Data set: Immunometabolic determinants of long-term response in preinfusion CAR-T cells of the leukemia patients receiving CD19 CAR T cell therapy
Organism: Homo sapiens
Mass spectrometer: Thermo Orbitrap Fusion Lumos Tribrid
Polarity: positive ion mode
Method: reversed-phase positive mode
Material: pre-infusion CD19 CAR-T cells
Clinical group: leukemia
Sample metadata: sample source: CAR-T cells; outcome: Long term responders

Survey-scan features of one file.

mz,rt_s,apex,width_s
378.9005,719,5.8e5,3
420.8852,719,4.9e5,4
169.1083,719,4.6e5,6
556.8610,719,3.7e5,3
770.8512,719,3.6e5,3
824.5476,719,3.5e5,5
514.8752,719,3.4e5,2
678.5072,719,3.0e5,10
608.8774,720,1.0e6,3
540.8897,720,8.4e5,3
702.8641,720,7.4e5,3
472.9022,720,5.6e5,3
624.8490,720,4.3e5,2
152.0707,720,2.9e5,5
222.1126,720,1.6e5,6
140.0681,720,1.2e6,4
156.0421,720,3.3e5,3
829.7473,720,2.1e5,7
776.5795,721,4.0e5,3
773.6242,721,3.9e5,7
774.5649,721,3.7e5,2
550.6288,721,3.2e5,6
133.0632,721,1.8e5,8
693.5621,721,1.7e5,10
122.0712,721,1.1e6,2
163.0978,721,8.9e5,2
161.0821,721,2.6e5,3
272.9442,721,2.0e5,2
594.3771,721,1.8e5,3
167.1290,721,1.7e5,6
288.9219,722,5.8e5,2
220.9346,722,5.6e5,3
306.8949,722,3.3e5,5
152.0473,722,3.0e5,11
513.4707,722,2.2e5,3
110.0086,723,8.1e5,3
152.9471,723,3.7e5,3
266.9276,723,2.8e5,2
155.1291,723,2.8e5,10
257.9771,723,2.8e5,2
169.0457,723,2.5e5,3
368.8653,723,2.5e5,2
128.0818,723,2.4e5,6
334.9130,723,2.3e5,3
100.0243,723,2.1e5,2
139.0178,723,1.5e6,4
140.9956,723,1.5e6,4
239.9668,723,1.4e6,2
275.9124,723,1.2e6,2
143.9590,723,9.0e5,4
112.9783,723,8.9e5,3
282.9050,723,8.5e5,2
207.0175,723,7.6e5,3
154.0050,723,7.2e5,3
257.9394,723,6.4e5,3
300.8782,723,6.3e5,2
181.9883,723,6.1e5,3
128.1181,723,5.9e5,6
143.9809,723,5.6e5,4
403.8750,723,5.5e5,3
291.8898,723,5.3e5,3
113.0166,723,5.2e5,3
140.9616,723,5.1e5,3
214.9175,723,4.8e5,2
142.9911,723,4.7e5,4
185.9835,723,4.6e5,4
314.9437,723,4.3e5,3
270.9197,723,4.3e5,2
116.9718,723,4.2e5,3
102.5355,723,4.1e5,3
293.8854,723,4.0e5,2
161.9695,723,3.8e5,4
291.9278,723,3.8e5,2
385.9024,723,3.4e5,2
101.5087,723,3.4e5,4
350.8926,723,3.4e5,2
129.9791,723,3.3e5,3
138.0273,723,3.3e5,3
259.9359,723,3.3e5,2
140.9856,723,3.2e5,5
188.9786,723,3.1e5,3
171.0056,723,3.1e5,2
405.8706,723,2.8e5,2
145.9544,723,2.8e5,4
209.0129,723,2.8e5,3
112.5195,723,2.7e5,3
421.8479,723,2.7e5,2
332.9163,723,2.6e5,2
232.9283,723,2.5e5,2
167.9863,723,2.3e5,3
138.9800,723,2.2e5,3
124.9644,723,2.2e5,3
144.9568,723,2.1e5,3
277.9099,723,2.1e5,2
241.9642,723,1.9e5,2
341.9044,723,1.9e5,2
184.0019,723,1.8e5,2
232.8902,723,1.7e5,2
302.8734,723,1.6e5,3
156.9906,724,5.1e5,5
165.9909,724,5.0e5,3
399.7694,724,4.7e5,3
100.0111,724,4.3e5,3
398.7620,724,3.8e5,3
111.5196,724,3.6e5,5
100.0139,724,3.1e5,5
158.9860,724,2.3e5,5
200.9725,724,1.8e5,5
223.9885,724,8.5e5,5
484.4368,724,7.0e5,2
117.9595,724,3.7e5,4
233.9668,724,2.5e5,3
235.9624,724,2.0e5,3
354.9321,724,1.9e5,6
178.9908,724,1.7e5,4
486.4525,725,1.4e6,2
113.9635,725,1.1e6,3
165.9828,725,8.6e5,5
141.9586,725,5.4e5,6
195.9935,725,4.8e5,5
182.9853,725,4.4e5,7
147.0309,725,3.3e5,3
173.0301,725,3.0e5,4
154.9668,725,2.5e5,6
802.6624,725,2.4e5,4
271.9166,725,2.3e5,4
149.0449,725,2.2e5,6
315.2173,725,2.0e5,4
186.9564,725,1.2e6,3
158.0028,725,9.0e5,4
169.9772,725,7.1e5,3
137.9874,725,6.4e5,2
154.9902,725,5.1e5,4
132.0035,725,5.0e5,4
128.9507,725,4.9e5,2
145.0353,725,4.1e5,4
110.0199,725,3.1e5,5
150.0142,725,2.8e5,4
199.9879,725,2.7e5,5
126.9719,725,2.1e5,5
130.9663,725,1.8e5,3
236.9388,725,1.7e5,2
111.9843,725,1.7e5,3
113.0708,726,1.4e6,2
123.0793,727,1.4e6,4
125.0838,727,1.2e6,4
123.0553,727,7.6e5,28
137.0821,727,4.7e5,4
161.0821,727,3.8e5,5
164.1181,727,3.2e5,4
178.1340,727,3.1e5,5
131.0814,727,3.2e5,5
131.1178,728,7.3e5,6
163.0977,728,1.3e6,5
202.1086,728,8.8e5,4
122.0714,728,8.3e5,4
124.0814,728,8.0e5,4
167.0927,728,5.0e5,5
181.1085,728,4.7e5,5
138.0661,728,4.5e5,5
139.0740,728,3.9e5,4
166.0974,728,3.7e5,6
121.0635,728,3.5e5,6
176.1057,728,3.5e5,4
115.0501,728,3.5e5,5
154.0975,728,2.5e5,5
149.0949,728,2.4e5,4
120.0556,728,2.2e5,5
156.0767,728,2.0e5,9
152.0818,728,2.0e5,5
148.0870,728,1.9e5,6
112.0504,728,1.9e5,5
220.1193,728,1.8e5,4
174.0900,728,1.7e5,4
123.0554,729,8.2e5,5
135.0791,729,3.3e5,5
760.5843,730,5.6e5,5
758.5693,730,5.1e5,6
115.0864,730,3.0e5,4
118.0862,731,1.5e6,13
158.0028,731,1.0e6,11
122.0964,731,8.2e5,13
167.0127,731,8.0e5,8
184.9857,731,6.2e5,8
195.9935,731,3.3e5,12
145.0353,731,3.0e5,10
143.9968,731,2.6e5,11
123.0403,731,2.3e5,10
186.9811,731,2.1e5,7
151.0353,731,2.1e5,8
130.0079,733,2.6e5,13
113.1072,734,3.1e5,6
124.0523,735,8.7e5,7
186.9563,735,4.8e5,13
139.0178,735,1.9e5,6
123.0553,737,7.9e5,5
113.1072,737,4.3e5,4
115.0865,737,3.5e5,2
126.1025,737,7.1e5,10
111.0916,737,6.4e5,7
141.9586,737,6.0e5,13
128.1182,737,3.2e5,11
113.9636,738,1.4e6,14
199.9880,739,2.2e5,13
111.0916,740,6.1e5,2
112.0869,740,2.4e5,13
124.0524,741,9.2e5,4
131.0814,741,3.6e5,6
154.0975,741,1.8e5,10
113.1072,742,5.1e5,4
151.0977,742,2.1e5,13
138.1025,742,1.9e5,5
142.0975,742,1.7e5,9
129.1022,742,5.5e5,6
115.0865,742,5.2e5,10
255.1776,742,2.3e5,174
130.0974,742,2.0e5,9
197.1033,743,1.2e6,7
127.0866,743,9.4e5,19
137.0821,743,2.8e5,9
202.1085,743,2.6e5,9
100.0393,743,2.2e5,5
166.0974,743,2.0e5,9
113.0709,743,1.2e6,9
179.0928,743,1.0e6,8
122.0713,743,7.0e5,10
163.0978,743,4.0e5,9
138.0661,743,3.0e5,8
121.0635,743,2.1e5,8
181.1085,743,1.9e5,7
136.0868,743,1.6e5,12
123.0553,744,1.0e6,6
117.0658,744,2.5e5,7
126.0661,744,2.3e5,8
156.0768,744,1.8e5,8
113.1073,745,6.0e5,15
173.1284,746,5.2e5,160
118.0862,747,1.7e6,16
111.0202,747,3.6e5,13
223.9885,747,2.9e5,106
115.9640,747,2.0e5,18
112.0179,747,1.8e5,14
124.0523,747,1.1e6,4
760.5842,747,2.1e5,4
758.5692,747,1.7e5,4
125.9862,748,9.3e5,19
167.0127,748,5.5e5,24
184.9857,748,2.9e5,22
139.9878,749,5.4e5,13
144.9822,749,2.9e5,19
195.9935,749,2.5e5,32
151.0353,749,1.7e5,89
123.0553,750,9.7e5,6
110.0200,750,2.1e5,19
172.9563,750,1.8e5,51
130.9664,750,4.3e5,6
137.9874,751,6.2e5,35
199.9880,751,4.4e5,37
182.9853,753,9.3e5,105
111.9844,753,2.5e5,33
190.9931,754,1.8e5,32
169.9773,755,8.9e5,37
130.9664,755,4.9e5,5
120.0236,756,1.9e5,11
114.9714,757,2.2e5,13
115.0865,757,3.4e5,8
154.9902,760,9.3e5,37
113.1072,760,4.5e5,7
143.0396,762,5.7e5,38
145.0353,762,2.9e5,75
162.9981,762,2.4e5,34
171.9929,763,5.3e5,44
193.9891,763,1.9e5,69
143.9969,763,2.5e5,70
130.0079,764,4.5e5,21
130.9664,766,7.4e5,12
127.0866,766,4.5e5,11
113.1072,767,5.0e5,3
125.9862,767,7.9e5,24
115.0865,767,4.1e5,8
124.0523,769,1.5e6,28
116.0526,769,3.4e5,148
123.0553,770,1.3e6,21
130.9664,770,7.3e5,4
176.9720,770,5.1e5,76
115.0865,770,3.9e5,4
111.9683,770,1.8e5,66
158.0029,772,1.1e6,28
102.0130,772,2.1e5,101
303.8840,773,1.9e5,50
113.1073,773,4.8e5,8
129.0658,774,2.9e5,12
115.0865,775,4.4e5,5
130.9664,776,7.2e5,7
114.9714,778,3.3e5,21
124.0523,779,1.6e6,5
123.0553,779,1.4e6,10
127.0866,779,4.6e5,125
148.9770,779,2.3e5,108
113.1072,780,4.7e5,5
114.0549,780,3.1e5,26
128.9507,781,9.5e5,61
115.0865,781,4.2e5,7
120.0236,781,3.6e5,27
130.9664,782,7.0e5,3
139.0501,784,2.4e5,52
154.9669,784,1.7e5,66
123.0553,785,1.4e6,5
130.9664,785,7.6e5,5
124.0393,786,3.8e5,32
113.1073,787,5.2e5,17
115.0865,787,4.3e5,14
120.0236,787,3.5e5,8
145.0972,787,2.8e5,162
167.0895,787,2.7e5,115
114.0549,788,3.7e5,8
125.0364,790,3.6e5,30
124.0523,791,1.7e6,10
123.0553,791,1.5e6,5
158.0028,791,1.2e6,119
125.9862,791,6.0e5,8
178.2838,791,1.7e5,6
114.9714,792,3.8e5,15
131.9742,792,1.8e5,92
113.0345,793,3.7e5,25
130.0079,794,6.3e5,46
137.1324,794,4.8e5,25
201.1234,794,2.3e5,167
129.0658,795,3.9e5,20
236.9388,795,2.9e5,130
462.1467,795,4.2e5,73
120.0236,795,3.7e5,5
113.0709,795,3.4e5,143
130.0498,797,3.9e5,26
125.9862,798,5.4e5,4
463.1474,798,1.7e5,66
124.0393,801,4.4e5,19
130.0498,801,4.1e5,4
114.0549,801,3.9e5,11
186.9564,802,1.1e6,148
113.1072,802,5.5e5,4
113.0345,803,4.1e5,10
129.0658,803,4.1e5,8
125.9862,804,6.0e5,14
156.9660,805,3.3e5,99
148.0186,806,2.1e5,134
115.0865,807,4.9e5,74
126.0549,807,4.1e5,46
114.0549,808,4.2e5,8
131.0523,809,2.8e5,42
128.9507,809,8.5e5,9
114.9714,809,4.2e5,100
172.9771,809,3.9e5,138
123.0553,810,1.6e6,19
113.0345,810,4.7e5,7
125.0363,810,4.5e5,24
139.0501,811,3.0e5,28
257.1932,813,1.8e5,164
123.0553,814,1.7e6,6
130.0079,814,5.9e5,22
129.0658,814,4.8e5,19
113.0344,814,4.2e5,4
131.0522,814,3.0e5,10
124.0393,816,4.6e5,9
178.2853,817,2.1e5,5
128.9507,817,7.7e5,9
139.0501,819,3.3e5,21
132.0035,819,2.1e5,106
113.1072,820,5.3e5,3
123.0553,821,1.6e6,4
185.0922,822,3.3e5,158
137.1324,822,6.4e5,30
113.1072,823,5.6e5,8
130.0498,823,5.4e5,23
111.0552,823,3.4e5,130
113.0345,824,5.0e5,3
113.9636,825,1.6e6,10
126.0549,825,4.4e5,17
128.9507,827,6.6e5,5
137.1324,829,6.5e5,3
113.0345,829,4.9e5,4
242.2016,829,2.9e5,122
125.9862,830,5.7e5,39
195.1380,830,2.7e5,176
159.9691,831,6.1e5,113
129.0658,831,4.8e5,26
167.1066,831,2.4e5,136
139.9632,831,2.1e5,111
163.1481,831,1.8e5,121
130.0498,831,5.4e5,3
114.0549,832,4.7e5,28
139.0753,832,2.8e5,128
200.9723,833,4.4e5,125
128.9507,833,6.3e5,64
110.0600,834,1.8e5,131
270.2423,834,4.0e5,108
137.1324,835,7.1e5,6
130.0079,835,5.1e5,11
131.0523,837,3.1e5,17
132.0655,837,3.9e5,120
